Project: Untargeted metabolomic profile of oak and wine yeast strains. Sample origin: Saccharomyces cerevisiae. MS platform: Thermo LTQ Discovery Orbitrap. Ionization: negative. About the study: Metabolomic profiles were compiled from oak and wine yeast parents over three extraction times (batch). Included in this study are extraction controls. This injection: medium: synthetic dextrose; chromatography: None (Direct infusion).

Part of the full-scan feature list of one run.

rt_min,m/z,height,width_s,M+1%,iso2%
0.40,655.208,3.6e5,3,-,-
0.40,655.448,2.9e5,4,-,-
0.40,655.289,2.8e5,4,-,-
0.40,655.250,2.2e5,2,-,-
0.40,220.887,1.1e5,10,-,-
0.40,163.849,1.0e5,6,-,-
0.40,72.822,6.4e4,5,-,-
0.40,320.843,4.9e4,6,-,-
0.40,72.802,4.7e4,4,-,-
0.40,180.988,4.7e4,6,-,-
0.40,94.981,3.2e4,8,-,-
0.41,182.931,4.5e4,18,-,-
0.41,419.559,3.5e4,4,-,-
0.42,655.429,1.7e5,4,-,-
0.42,163.911,9.8e4,4,-,-
0.42,163.943,8.9e4,14,-,-
0.42,163.949,6.4e4,4,-,-
0.43,655.735,3.8e5,3,-,-
0.43,655.788,2.3e5,4,-,-
0.43,163.920,1.1e5,5,-,-
0.43,163.872,4.2e4,3,-,-
0.43,326.552,3.4e4,4,-,-
0.43,163.960,6.3e4,3,-,-
0.43,326.577,4.7e4,3,-,-
0.44,72.854,7.8e4,4,-,-
0.44,72.860,7.5e4,3,-,-
0.45,163.916,7.0e4,7,-,-
0.45,163.967,6.1e4,3,-,-
0.46,655.404,1.2e5,2,-,-
0.46,163.987,8.2e4,7,-,-
0.46,485.876,5.4e4,2,-,-
0.46,145.062,3.2e4,5,-,-
0.47,326.605,2.3e5,9,-,-
0.47,655.677,1.6e5,2,-,-
0.47,655.465,1.6e5,2,-,-
0.47,656.123,1.5e5,2,-,-
0.47,679.660,5.6e4,3,-,-
0.47,124.041,4.7e4,6,-,-
0.47,308.198,2.8e4,3,-,-
0.47,655.726,3.2e5,2,-,-
